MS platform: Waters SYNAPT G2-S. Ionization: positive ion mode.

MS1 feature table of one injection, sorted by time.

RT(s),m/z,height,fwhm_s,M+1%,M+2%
62,180.102,2.3e3,20,-,-
62,212.054,2.2e3,12,-,-
62,204.064,2.1e3,32,-,-
62,330.059,2.1e3,16,-,-
62,379.085,2.0e3,23,-,-
62,197.006,1.6e3,16,-,-
62,357.104,1.5e3,28,-,-
62,194.081,1.3e3,20,-,-
62,263.111,1.2e3,25,-,-
62,163.087,1.2e3,15,-,-
62,140.035,1.1e3,20,-,-
62,177.067,7.7e2,15,-,-
62,168.981,7.1e2,36,-,-
66,191.038,1.4e3,20,-,-
66,222.038,1.2e3,16,-,-
66,182.045,1.1e3,15,-,-
66,213.086,7.6e2,15,-,-
66,193.930,5.9e2,32,-,-
66,263.136,5.7e2,35,-,-
66,121.077,4.4e2,28,-,-
71,268.970,2.2e3,16,-,-
71,341.048,1.7e3,23,-,-
71,198.074,1.7e3,28,-,-
71,253.116,1.6e3,20,-,-
71,293.055,8.4e2,25,-,-
71,110.977,7.7e2,33,-,-
71,215.090,3.8e2,16,-,-
71,187.126,3.1e2,25,-,-
74,149.023,2.2e3,32,-,-
74,129.055,2.2e3,21,-,-
74,164.108,1.7e3,16,-,-
74,185.092,1.5e3,20,-,-
74,171.064,1.0e3,25,-,-
74,149.071,7.9e2,20,-,-
74,207.074,5.4e2,16,-,-
74,125.987,3.4e2,32,-,-
74,194.938,2.6e2,28,-,-
79,146.060,1.7e3,32,-,-
79,273.059,1.0e3,25,-,-
79,237.087,8.7e2,28,-,-
79,103.055,8.6e2,16,-,-
79,197.079,7.6e2,16,-,-
79,215.972,3.9e2,28,-,-
82,152.057,2.1e3,16,-,-
82,108.045,2.1e3,16,-,-
82,199.059,2.0e3,16,-,-
82,145.050,1.4e3,20,-,-
82,359.036,1.2e3,13,-,-
82,143.002,1.0e3,25,-,-
82,136.049,7.0e2,20,-,-
82,144.993,6.1e2,32,-,-
82,321.081,6.0e2,35,-,-
87,148.040,2.1e3,15,-,-
87,132.044,1.9e3,12,-,-
87,244.060,1.4e3,25,-,-
87,423.089,1.0e3,25,-,-
87,159.065,9.4e2,15,-,-
87,151.923,7.8e2,28,-,-
87,245.895,5.9e2,25,-,-
87,186.055,5.8e2,25,-,-
87,167.918,5.5e2,32,-,-
87,177.958,4.9e2,43,-,-
87,153.912,4.0e2,23,-,-
87,225.087,3.8e2,20,-,-
91,195.912,1.6e3,28,-,-
91,190.933,1.5e3,36,-,-
91,268.910,1.3e3,25,-,-
91,191.942,8.6e2,33,-,-
91,181.060,7.1e2,28,-,-
91,209.939,6.4e2,28,-,-
91,126.972,6.1e2,23,-,-
91,112.956,5.5e2,33,-,-
91,236.940,4.9e2,23,-,-
91,281.019,4.1e2,23,-,-
91,309.082,3.5e2,35,-,-
94,113.964,1.8e3,48,-,-
94,137.988,1.4e3,36,-,-
94,130.967,5.4e2,33,-,-
94,141.960,3.7e2,16,-,-
99,187.108,1.6e3,12,-,-
102,209.092,2.3e3,32,-,-
102,210.076,1.8e3,25,-,-
107,155.070,2.3e3,21,-,-
107,240.086,2.3e3,29,-,-
107,165.067,1.4e3,12,-,-
111,292.118,2.4e3,33,-,-
111,204.102,2.3e3,38,-,-
111,241.069,2.3e3,17,-,-
111,215.139,1.9e3,21,-,-
111,125.071,1.9e3,21,-,-
111,413.105,1.6e3,29,-,-
111,162.092,1.4e3,38,-,-
111,297.093,1.2e3,32,-,-
116,286.073,2.3e3,17,-,-
116,198.113,2.3e3,21,-,-
116,199.095,2.2e3,38,-,-
116,250.107,2.2e3,41,-,-
116,267.084,1.9e3,46,-,-
116,453.100,1.8e3,50,-,-
116,191.082,1.6e3,29,-,-
116,236.128,1.4e3,21,-,-
116,154.087,1.4e3,24,-,-
116,141.056,1.3e3,33,-,-
119,437.105,2.3e3,29,-,-
119,230.118,2.2e3,21,-,-
119,249.122,2.1e3,16,-,-
119,216.102,2.0e3,21,-,-
119,264.124,2.0e3,45,-,-
119,183.065,1.7e3,41,-,-
119,123.081,1.7e3,33,-,-
119,427.122,1.6e3,38,-,-
123,439.121,2.0e3,29,-,-
123,357.115,2.0e3,50,-,-
123,269.100,1.3e3,36,-,-
128,121.065,1.9e3,21,-,-
128,244.061,1.7e3,38,-,-
128,214.086,1.3e3,29,-,-
131,327.176,2.2e3,17,-,-
131,337.090,2.1e3,29,-,-
131,359.132,2.1e3,33,-,-
131,441.137,1.6e3,29,-,-
131,263.126,1.5e3,49,-,-
136,379.136,2.1e3,36,-,-
136,189.127,8.3e2,49,-,-
140,322.130,2.2e3,26,-,-
140,251.090,1.8e3,55,-,-
140,207.138,1.4e3,44,-,-
140,449.107,1.4e3,29,-,-
140,255.120,1.2e3,38,-,-
140,328.118,1.1e3,29,-,-
145,233.080,2.3e3,24,-,-
145,311.183,2.3e3,20,-,-
145,353.157,2.2e3,33,-,-
145,479.153,2.0e3,29,-,-
145,305.100,1.7e3,17,-,-
145,421.147,9.2e2,25,-,-
149,453.134,2.2e3,37,-,-
149,304.118,2.2e3,41,-,-
149,331.135,2.1e3,25,-,-
149,373.147,1.5e3,25,-,-
149,277.106,1.4e3,16,-,-
149,453.172,1.2e3,16,-,-
152,261.073,1.9e3,37,-,-
152,247.095,1.8e3,42,-,-
152,405.115,1.7e3,16,-,-
152,291.122,1.6e3,42,-,-
152,259.097,1.6e3,20,-,-
152,299.145,1.5e3,29,-,-
152,121.102,9.6e2,49,-,-
152,471.182,7.3e2,45,-,-
157,274.106,1.3e3,95,-,-
157,277.069,6.7e2,25,-,-
160,424.165,1.8e3,66,-,-
160,237.110,9.9e2,32,-,-
160,333.131,8.0e2,61,-,-
160,163.113,7.4e2,57,-,-
160,195.088,7.2e2,57,-,-
160,297.168,6.1e2,42,-,-
165,279.094,1.3e3,61,-,-
169,179.071,1.8e3,24,-,-
174,111.081,2.3e3,25,-,-
174,421.110,2.0e3,29,-,-
174,293.148,1.5e3,15,-,-
174,301.076,7.9e2,29,-,-
174,321.132,6.8e2,49,-,-
177,187.126,6.7e2,70,-,-
177,179.107,5.3e2,29,-,-
181,469.168,2.3e3,25,-,-
181,286.108,1.8e3,20,-,-
181,314.137,1.4e3,33,-,-
181,467.153,1.1e3,20,-,-
181,355.137,9.7e2,32,-,-
181,131.050,7.3e2,25,-,-
186,287.125,2.0e3,12,-,-
186,147.117,1.4e3,45,-,-
186,269.150,1.4e3,17,-,-
186,302.101,1.1e3,24,-,-
186,187.113,1.1e3,32,-,-
186,253.142,1.0e3,29,-,-
186,315.127,8.3e2,44,-,-
186,249.147,4.7e2,28,-,-
189,293.137,2.2e3,78,-,-
189,337.161,1.0e3,40,-,-
189,449.139,6.8e2,29,-,-
194,195.066,2.2e3,21,-,-
194,188.071,2.1e3,17,-,-
194,473.198,1.5e3,37,-,-
194,448.255,1.1e3,20,-,-
194,277.142,8.9e2,69,-,-
194,293.172,6.9e2,25,-,-
194,275.126,6.6e2,33,-,-
194,469.204,6.2e2,25,-,-
197,273.167,2.3e3,20,-,-
197,291.122,1.4e3,12,-,-
197,287.090,1.1e3,32,-,-
197,125.987,1.0e3,54,-,-
197,201.956,5.8e2,32,-,-
197,142.966,4.8e2,25,-,-
197,214.918,4.5e2,20,-,-
197,138.055,3.8e2,29,-,-
